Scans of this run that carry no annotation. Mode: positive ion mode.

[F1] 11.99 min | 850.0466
- TOP (>50%): 808.0016
- MID (5-20%): 184.0713,245.9418,502.3246,809.0038,850.0491
- LOW (<5%): 101.0628,117.0718,157.1388,175.9923,189.1190,190.1106,195.0112,275.9750,277.9660,299.9306,317.9370,359.9507,478.3296,503.3322,564.9758,575.4903,599.5075,655.9706,675.9699,695.9879,780.5611,810.0062

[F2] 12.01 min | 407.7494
- TOP (>50%): 86.0965,184.0745,337.1688
- HIGH (20-50%): 125.0008,140.9859,163.0170,189.0067,225.0435,335.1572,339.1664,407.7458
- MID (5-20%): 154.9680,157.0155,170.9978,171.0284,172.9886,185.0135,187.0057,191.0037,199.0095,199.0231,201.0054,203.0231,205.0176,213.0152,217.0394,334.1711,338.1706

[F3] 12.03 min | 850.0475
- TOP (>50%): 808.0010
- HIGH (20-50%): 850.0466
- MID (5-20%): 184.0757,245.9406,248.9170,502.3369,575.5098,809.0030
- LOW (<5%): 125.0004,146.9798,154.9973,185.0701,193.0847,227.9234,236.9620,246.9229,293.9792,295.9787,299.9192,413.1782,478.3285,500.9924,503.3274,523.9460,552.3471,675.9984,780.5888,807.9293

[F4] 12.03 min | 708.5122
- TOP (>50%): 184.0737,663.4542
- HIGH (20-50%): 383.1396,495.2661,551.3250,664.4588
- MID (5-20%): 185.0785,186.0789,251.0488,254.2450,327.0777,384.1475,439.2066,496.2654,552.3369,579.9894,580.9847,607.3859,608.3981,705.5779,705.6121,706.5424,708.5170
- LOW (<5%): 233.0362,440.1935,553.3411,609.3845,665.4691

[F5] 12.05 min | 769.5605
- TOP (>50%): 184.0753
- HIGH (20-50%): 627.5391
- MID (5-20%): 86.0979,125.0020,628.5385,758.5700,759.5842
- LOW (<5%): 104.0770,105.0716,109.1011,119.0850,137.0606,146.9808,185.0749,203.1772,223.1580,275.0211,305.1058,341.3035,496.2780,502.6716,575.5032,576.5025,597.4838,598.4808,721.4768,766.5722,767.5759

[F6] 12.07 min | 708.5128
- TOP (>50%): 184.0746,663.4545
- HIGH (20-50%): 439.2002,495.2644,664.4593,708.5117
- MID (5-20%): 125.0003,185.0775,327.0761,383.1406,384.1361,440.2041,496.2717,497.2663,551.3295,552.3304,579.9915,607.3890,608.3904,665.4443,705.5695,705.6133,706.5433
- LOW (<5%): 199.1235,328.0783,352.2318,592.7354,706.1327

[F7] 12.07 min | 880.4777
- TOP (>50%): 305.9799,880.4792
- HIGH (20-50%): 184.0753
- MID (5-20%): 102.0911,104.1064,214.2530,215.1286,217.1050,221.0730,260.0894,274.9080,289.9927,303.9857,306.9871,307.9769,478.3286,502.3452,575.5012,576.5070,878.6970
- LOW (<5%): 230.9144,239.2387,411.0364,646.3459,695.4498,782.5601,785.5248,878.4769

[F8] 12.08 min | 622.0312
- TOP (>50%): 622.0310
- MID (5-20%): 133.0885,184.0668,228.9136,229.9169,245.9274,246.9224,263.9368,285.9576,288.9503,289.9438,349.9655,413.9750,455.9844,476.9901,540.0021,558.0256,619.3994
- LOW (<5%): 105.9847,155.0696,164.9610,180.9772,211.9002,214.9761,229.9573,244.9297,519.6827,618.5976

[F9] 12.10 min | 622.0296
- TOP (>50%): 622.0279
- MID (5-20%): 274.9349,540.0072
- LOW (<5%): 134.0734,184.0727,185.9760,188.9566,203.9862,212.9156,221.9358,223.9344,245.9388,246.9230,247.9318,265.0182,265.9463,285.9513,331.9539,344.2172,371.9721,374.0343,393.9745,413.9736,475.9946,477.9878,541.0034,558.0123,619.4187

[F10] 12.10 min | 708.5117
- TOP (>50%): 184.0738
- HIGH (20-50%): 495.2650,551.3315,663.4630,664.4563
- MID (5-20%): 327.0782,328.0782,383.1412,384.1451,439.1969,496.2796,552.3342,579.9957,607.3915,608.3931,609.4099,706.5413,708.5176
- LOW (<5%): 133.0896,137.1062,149.1347,185.0754,363.1765,497.2743,551.2735,553.3379,579.9810,694.6052

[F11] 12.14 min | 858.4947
- TOP (>50%): 184.0739
- HIGH (20-50%): 86.0975,284.0000,575.5071
- MID (5-20%): 81.0714,123.1196,125.0031,163.0178,185.0777,194.1191,252.2729,268.0047,285.0071,286.0032,322.0213,391.1225,463.9196,478.3358,502.3278,503.3375,506.2278,562.2589,576.5150,758.5611,759.5739,840.4836,854.4675,856.5778

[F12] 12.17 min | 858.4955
- TOP (>50%): 184.0756,194.1175,284.0002,575.5074
- HIGH (20-50%): 86.0940,124.9995,208.9319,268.0031,284.9976,478.3354,502.3257,562.2697,758.5718,854.4498
- MID (5-20%): 97.1009,104.1053,151.1494,249.0661,263.9914,265.9793,269.0059,282.0074,361.1599,463.9127,502.7611,759.5652,809.5706,840.4711

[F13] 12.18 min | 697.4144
- TOP (>50%): 697.4151
- MID (5-20%): 184.0735,211.0930
- LOW (<5%): 141.0538,165.0919,181.0907,255.1275,267.1495,287.1113,308.2686,323.1502,337.2729,348.1795,361.2269,366.1668,369.1418,388.3257,421.3272,423.2177,425.2106,439.3372,464.2234,495.2850,515.3319,586.2672,663.4582,664.4642,695.8539

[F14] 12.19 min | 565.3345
- TOP (>50%): 565.3340
- MID (5-20%): 97.1003,142.0987,156.0405,237.1144,282.2798,282.3049,299.3093,310.3099,335.1505,357.7502,369.1472,373.1679,394.0482,495.5143,527.4828,563.2745
- LOW (<5%): 124.0871,125.1371,140.9877,243.1758,283.2816,340.2771,367.1389,413.3790,508.4146,542.2198,562.7676

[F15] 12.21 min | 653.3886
- TOP (>50%): 653.3939
- MID (5-20%): 99.0851,111.1164,123.0460,184.0743,192.0783,199.0596,205.0889,210.9423,227.0897,255.9929,289.1587,400.7975,443.1463,581.2883,608.3874,650.3703
- LOW (<5%): 241.1200,243.0939,367.1828,434.2237,576.4868,650.2806,651.2404,651.2943,651.3397,651.4129,651.4797

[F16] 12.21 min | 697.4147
- TOP (>50%): 697.4118
- MID (5-20%): 157.0877,169.0080,184.0728,240.1393,519.2951
- LOW (<5%): 125.0005,150.0642,184.0422,191.0030,192.9836,211.0978,211.1354,218.0083,245.1213,267.1204,271.1513,284.0018,307.1533,316.8502,366.1898,417.3361,434.2341,655.0277,677.6149,679.6083,694.3673,695.3881

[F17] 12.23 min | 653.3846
- TOP (>50%): 653.3879
- MID (5-20%): 124.0450,155.0316,184.0758,211.0966,229.0700,257.1861,310.1326,321.2215,349.8118,361.0301,417.0859,429.1152
- LOW (<5%): 151.0701,205.1266,228.0971,239.0887,239.2416,246.0376,253.0491,257.0477,263.2806,306.0674,310.3199,323.1484,478.3266,575.4551,581.3010

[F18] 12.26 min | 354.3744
- TOP (>50%): 354.3751
- MID (5-20%): 184.0766,230.1386,284.2934
- LOW (<5%): 117.0583,123.0852,137.9810,146.9954,182.0857,204.9723,218.8672,222.0353,238.0815,264.2694,285.9130,286.0081,302.7750,308.9003,323.0003,352.2302

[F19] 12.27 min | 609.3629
- TOP (>50%): 609.3588
- MID (5-20%): 117.0908,131.0622,145.1015,163.1100,175.1511,185.1544,355.0763,375.9923,534.3525,569.3339,584.4714
- LOW (<5%): 155.0360,163.0735,181.0212,186.8775,189.1189,197.0788,205.1192,231.1075,431.0811,465.0986,512.3403,567.0484,593.4923,604.4549,607.1832,607.3863

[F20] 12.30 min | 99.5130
- TOP (>50%): 88.0050,97.0103
- HIGH (20-50%): 98.0072
- MID (5-20%): 78.9985,84.9453,87.9632,89.0033,94.0022
- LOW (<5%): 78.0685

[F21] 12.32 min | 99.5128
- TOP (>50%): 88.0042,97.0095
- HIGH (20-50%): 78.9994,98.0047
- MID (5-20%): 79.9961,83.9965,87.9211,89.0027

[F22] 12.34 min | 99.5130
- TOP (>50%): 88.0042,97.0098,98.0076
- HIGH (20-50%): 78.9999
- MID (5-20%): 83.9972,88.1179,89.0003,97.9883

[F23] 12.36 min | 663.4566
- TOP (>50%): 439.2048,495.2669,663.4591
- HIGH (20-50%): 327.0787,383.1436,496.2678,551.3258,552.3363,607.3964,608.3956
- MID (5-20%): 181.1232,251.0451,328.0847,384.1405,423.9973,429.0952,440.2166,496.3068,661.4615
- LOW (<5%): 139.0700,307.1830,329.0858,369.3517,383.0807,497.2704,566.3575,608.2224,619.6088

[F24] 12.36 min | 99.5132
- TOP (>50%): 97.0102
- HIGH (20-50%): 88.0043,98.0091
- MID (5-20%): 79.0024,89.0032
- LOW (<5%): 83.9996

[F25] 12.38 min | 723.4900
- TOP (>50%): 184.0748,663.4543,685.4418
- HIGH (20-50%): 327.0796,383.1424,439.2012,495.2631,496.2682,551.3320,607.3964,664.4571,686.4404
- MID (5-20%): 86.0984,104.1062,124.9974,251.0494,328.0916,384.1529,387.2056,440.2033,497.2738,552.3329,553.3434,608.3886,663.3699,665.4650,720.5580,721.5779

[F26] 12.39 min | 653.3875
- TOP (>50%): 653.3903
- MID (5-20%): 98.9872,271.1127,282.2770,283.2812,286.0928,324.2517,580.5583
- LOW (<5%): 109.0908,133.0858,137.0098,137.1345,139.0708,183.0628,223.0857,253.8269,271.1571,285.1160,299.3005,334.7660,344.2348,405.8205,430.1093,436.3444,471.1637,535.0028,542.2666,651.5710

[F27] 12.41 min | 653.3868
- TOP (>50%): 653.3851
- MID (5-20%): 92.0595,123.1171,125.0983,133.0818,140.9493,227.0950,251.1278,262.2294,306.2823,311.2922,353.1679,548.5281,588.4532,637.5299,651.4406
- LOW (<5%): 139.0333,215.0211,233.1131,246.0667,251.0895,255.1248,265.2650,315.1402,339.1876,421.1934,607.3935,650.4358

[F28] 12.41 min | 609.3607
- TOP (>50%): 609.3629
- MID (5-20%): 120.0916,355.0721,585.4749
- LOW (<5%): 83.0612,95.0847,139.1133,153.0054,164.0210,181.0823,183.0660,227.1272,246.0742,251.1203,263.1975,277.0263,279.0537,281.1361,282.1758,283.1211,287.1120,320.3106,341.3651,373.0678,442.2029,463.2202,486.8329,537.5453

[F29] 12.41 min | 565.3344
- TOP (>50%): 565.3326
- MID (5-20%): 125.0561,126.0279,133.9724,281.2907,310.3144,328.3419,562.1918,563.5485
- LOW (<5%): 97.0667,107.0885,132.1055,155.0731,187.0023,199.0937,199.1688,249.1024,282.2514,282.2773,283.2732,315.1312,343.1776,391.2350,393.3199,440.1716,500.4615,545.4902,563.3376

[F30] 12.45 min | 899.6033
- TOP (>50%): 219.1747
- HIGH (20-50%): 899.6037
- MID (5-20%): 203.1451,220.1785,325.0055
- LOW (<5%): 93.0724,119.0809,184.0781,204.1508,205.1271,209.0759,219.1128,239.1249,255.1288,259.1685,305.9945,372.8258,401.9792,461.3044,502.3272,601.5200,602.2121,681.4238,747.3289,785.5793,832.9573,897.5162,897.6021

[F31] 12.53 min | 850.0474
- TOP (>50%): 808.0006
- HIGH (20-50%): 809.0009
- MID (5-20%): 184.0740,850.0539
- LOW (<5%): 175.9878,212.9199,225.9295,227.9301,228.9095,245.9339,248.9152,267.0021,275.9683,277.9692,297.9318,317.9349,431.9503,451.9626,502.3301,503.3256,575.5096,576.5058,583.9767,601.5184,655.9734,675.9808,695.9882,810.0031

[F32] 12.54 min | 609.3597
- TOP (>50%): 609.3638
- MID (5-20%): 183.0674
- LOW (<5%): 85.0428,107.0454,123.0425,124.0887,140.9943,191.0492,193.0152,207.0321,207.1067,223.9350,259.2451,279.1297,311.2932,323.3491,327.2725,329.1209,351.2261,359.2754,375.3279,500.2970,526.4735,564.3039,566.5641,589.3780,606.5011,607.2976

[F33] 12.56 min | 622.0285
- TOP (>50%): 622.0288
- MID (5-20%): 225.9320,247.9313,290.9345,540.0063
- LOW (<5%): 135.9971,204.9742,212.9148,225.0547,245.9376,267.9416,268.9576,269.9358,270.9293,287.9478,290.0025,294.9460,305.1380,311.9409,331.9556,333.9447,349.9621,413.9845,455.9886,457.9793,475.9864,477.9832,558.0220

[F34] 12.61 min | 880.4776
- TOP (>50%): 305.9820,880.4797
- HIGH (20-50%): 184.0735
- MID (5-20%): 104.1069,208.9294,269.0168,283.9956,306.9817
- LOW (<5%): 133.1012,155.1125,191.0179,196.9630,207.0377,247.9058,265.2645,288.9882,305.9083,316.1490,373.9303,385.2810,504.3519,576.5128,602.5278,796.1630,845.0746,877.6805,878.4860,878.7003

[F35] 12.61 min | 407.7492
- TOP (>50%): 184.0740,189.0068,337.1679
- HIGH (20-50%): 86.0967,124.9995,136.9989,163.0164,167.0362,185.0089,199.0025,199.0278,339.1674,340.1680,405.2642
- MID (5-20%): 131.0014,137.1340,151.1519,171.0267,191.0411,193.0043,201.0080,225.0455,227.0588,241.0521,335.1790,338.1694,379.2084,407.7444

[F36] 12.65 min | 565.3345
- TOP (>50%): 565.3422
- MID (5-20%): 163.1471,193.1987,249.0085,255.1276,255.2715,282.2771,310.3055,333.1771,485.0480,519.3209
- LOW (<5%): 119.0886,167.1458,194.0163,194.9948,214.1155,230.8996,267.1252,287.1083,297.2859,311.0240,319.0726,381.1862,401.0452,453.2874,519.9128,563.3758,563.4754

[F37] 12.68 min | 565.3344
- TOP (>50%): 565.3360
- MID (5-20%): 281.3015,282.2740,310.3111,563.2348
- LOW (<5%): 95.0107,102.0906,111.0810,119.9573,123.0415,151.1501,156.1851,165.1202,167.0649,179.1017,181.0800,187.0758,191.0705,205.1277,207.1430,214.0804,224.9250,225.0358,281.1803,282.2270,367.3133,379.6512,511.4854

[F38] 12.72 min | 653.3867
- TOP (>50%): 653.3877
- MID (5-20%): 119.0867
- LOW (<5%): 104.9990,111.0423,120.0920,123.0409,148.0154,172.9887,177.0998,219.1366,223.1329,234.1306,237.1500,238.1266,240.2355,263.1590,295.1625,301.8748,305.6802,306.2883,327.1883,477.4220,506.4297,557.3633,586.2930,588.8188,650.3724,650.6696

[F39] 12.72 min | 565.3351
- TOP (>50%): 565.3334
- MID (5-20%): 123.0407,282.2845,310.3093,311.3238,327.3396,563.3236
- LOW (<5%): 81.0287,109.1024,115.0759,160.0992,173.0875,181.0844,191.9962,237.1047,250.1219,267.1201,271.1591,291.1157,308.3064,309.1730,309.3050,312.2992,312.3240,352.2237,380.2402,405.4919,563.5688

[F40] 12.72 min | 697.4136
- TOP (>50%): 697.4117
- MID (5-20%): 119.0879,170.0533
- LOW (<5%): 104.1097,141.0496,155.0676,171.0140,179.0691,183.0693,184.0784,243.8904,252.2770,261.2580,360.3723,375.1737,392.2745,394.9774,401.2170,415.1964,455.3195,478.2415,502.3102,519.3752,591.4631,611.6472,612.5211,647.4157,680.4614

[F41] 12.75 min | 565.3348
- TOP (>50%): 565.3378
- MID (5-20%): 280.2655,281.2695,282.2786,563.5457
- LOW (<5%): 124.0358,133.1058,149.1366,157.0984,171.0916,181.0220,183.1004,185.0460,196.1411,209.0942,245.8297,269.1325,310.3077,311.3123,321.1362,406.9865,449.2899,463.3885,493.2381,515.4385,528.1266,548.4087,563.3896

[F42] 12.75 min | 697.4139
- TOP (>50%): 697.4139
- MID (5-20%): 184.0766
- LOW (<5%): 91.0533,99.0845,118.0881,119.0885,129.0574,155.0329,165.1652,183.1025,190.9071,209.0510,210.0190,211.0410,226.9477,227.0263,227.0939,335.2043,352.1396,360.1597,375.1682,391.1226,403.1853,515.2188,653.4333,654.4262,658.3170,665.3246

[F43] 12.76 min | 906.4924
- TOP (>50%): 305.9806,906.4886
- HIGH (20-50%): 184.0747
- MID (5-20%): 86.0973,104.1091,140.9880,204.0236,224.9087,228.9624,247.1707,251.1254,257.9595,258.0057,260.9270,268.0016,279.2110,289.9862,293.1363,296.2489,303.9833,306.9805,369.3087,451.0211,551.7416,804.5526,890.5400,893.4460,904.4924

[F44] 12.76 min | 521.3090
- TOP (>50%): 521.3107
- MID (5-20%): 164.9895,167.0546,168.0600,238.1155,271.1170,277.1518,285.1363,299.0740,487.3377
- LOW (<5%): 91.0587,103.0766,115.0713,140.0446,179.1059,183.0650,225.0516,227.0450,228.1281,270.0308,273.0898,276.1852,283.0329,354.2302,418.2474,480.9678,518.1829,519.2657

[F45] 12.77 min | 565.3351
- TOP (>50%): 565.3374
- MID (5-20%): 155.0332,310.3093
- LOW (<5%): 97.0674,111.0851,132.1469,156.8880,183.0650,184.0804,238.9655,263.1627,284.2828,287.2626,295.1112,297.2845,308.3068,309.3363,315.2193,327.3365,359.1137,364.0165,405.2194,425.5199,434.2841,504.7416,511.2423,526.5188,527.9714

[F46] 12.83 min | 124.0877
- TOP (>50%): 124.0887
- LOW (<5%): 83.0588,84.0466,115.9652,116.9711

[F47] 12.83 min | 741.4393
- TOP (>50%): 603.5376,741.4429
- HIGH (20-50%): 184.0722,299.0603,359.0297,604.5441
- MID (5-20%): 86.0930,109.1018,123.1238,149.0439,149.1309,167.0568,225.0421,226.0438,239.0970,241.0862,303.0299,319.1158,341.0232,343.0017,346.9784,355.0667,373.1995,429.0809,432.0983,503.1143,601.6661,739.5605

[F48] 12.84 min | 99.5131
- TOP (>50%): 89.0025,97.0102
- HIGH (20-50%): 79.0000,88.0050,98.0084
- LOW (<5%): 83.9947

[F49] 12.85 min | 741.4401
- TOP (>50%): 603.5364,741.4393
- HIGH (20-50%): 184.0732,299.0614,604.5404
- MID (5-20%): 149.0468,167.0550,207.0314,221.0876,225.0401,226.0437,239.0960,263.2326,265.0165,281.0490,285.0161,300.0601,326.9638,337.2733,355.0695,357.0480,359.0271,415.0355,416.0379,429.0894,430.0866,503.1059,504.1117

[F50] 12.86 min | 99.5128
- TOP (>50%): 88.0049,97.0108
- HIGH (20-50%): 98.0065
- MID (5-20%): 79.9977,83.9968,89.0018,89.0637
- LOW (<5%): 76.9322,94.9432

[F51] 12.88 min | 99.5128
- TOP (>50%): 97.0100
- HIGH (20-50%): 88.0048
- MID (5-20%): 78.9986,89.0012,98.0080
- LOW (<5%): 77.0892

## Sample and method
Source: Homo sapiens
Mass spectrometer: maXis 4G
Preparation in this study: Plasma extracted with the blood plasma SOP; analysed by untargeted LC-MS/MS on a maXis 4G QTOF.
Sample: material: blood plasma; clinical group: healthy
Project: Nobel twin study blood plasma
Accession: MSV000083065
